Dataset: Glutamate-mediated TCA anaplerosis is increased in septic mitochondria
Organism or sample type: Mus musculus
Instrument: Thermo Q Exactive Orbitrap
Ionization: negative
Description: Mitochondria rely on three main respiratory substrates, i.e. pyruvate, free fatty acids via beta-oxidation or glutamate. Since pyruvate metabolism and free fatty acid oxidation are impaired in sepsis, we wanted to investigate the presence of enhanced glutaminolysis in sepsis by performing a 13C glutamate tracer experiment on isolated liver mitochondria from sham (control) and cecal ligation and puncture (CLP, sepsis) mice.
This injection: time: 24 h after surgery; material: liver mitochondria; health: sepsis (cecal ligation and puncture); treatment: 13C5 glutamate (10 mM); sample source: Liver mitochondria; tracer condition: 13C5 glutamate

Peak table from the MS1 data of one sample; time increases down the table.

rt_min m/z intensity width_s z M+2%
1.39 127.052 3.7e6 3 1 -
1.39 175.073 3.3e6 5 1 -
1.39 191.068 2.8e6 3 1 -
1.39 202.084 2.2e6 4 1 -
1.39 161.057 1.3e6 5 1 -
1.39 381.111 1.2e6 3 1 -
1.39 88.041 9.8e5 4 - -
1.39 79.958 6.6e5 3 - -
1.39 227.066 4.3e5 5 - -
1.39 292.059 4.1e5 3 - -
1.39 288.132 3.9e5 4 - -
1.39 280.105 3.4e5 4 - -
1.39 394.104 2.8e5 2 - -
1.39 291.144 2.3e5 3 - -
1.39 146.059 2.3e5 4 - -
1.40 325.126 3.0e6 4 1 -
1.40 259.106 1.9e6 4 1 -
1.40 218.079 8.6e5 4 1 -
1.40 332.170 8.2e5 3 - -
1.40 284.100 7.1e5 4 1 -
1.40 376.103 4.4e5 4 - -
1.40 375.155 3.7e5 4 - -
1.40 286.103 3.2e5 3 - -
1.40 268.105 3.0e5 3 - -
1.40 304.072 2.9e5 3 - -
1.40 412.147 2.8e5 4 - -
1.40 311.111 2.6e5 4 - -
1.40 222.077 2.6e5 4 - -
1.40 188.068 2.2e5 5 - -
1.41 159.078 4.2e6 4 1 -
1.41 232.095 3.1e6 4 1 -
1.41 274.142 2.5e6 3 1 -
1.41 298.115 2.2e6 3 1 -
1.41 186.101 1.2e6 4 1 -
1.41 239.078 1.1e6 4 1 -
1.41 215.033 9.6e5 4 1 32
1.41 273.121 8.9e5 3 1 -
1.41 113.024 8.6e5 6 - -
1.41 339.142 7.3e5 4 1 -
1.41 305.159 4.4e5 3 - -
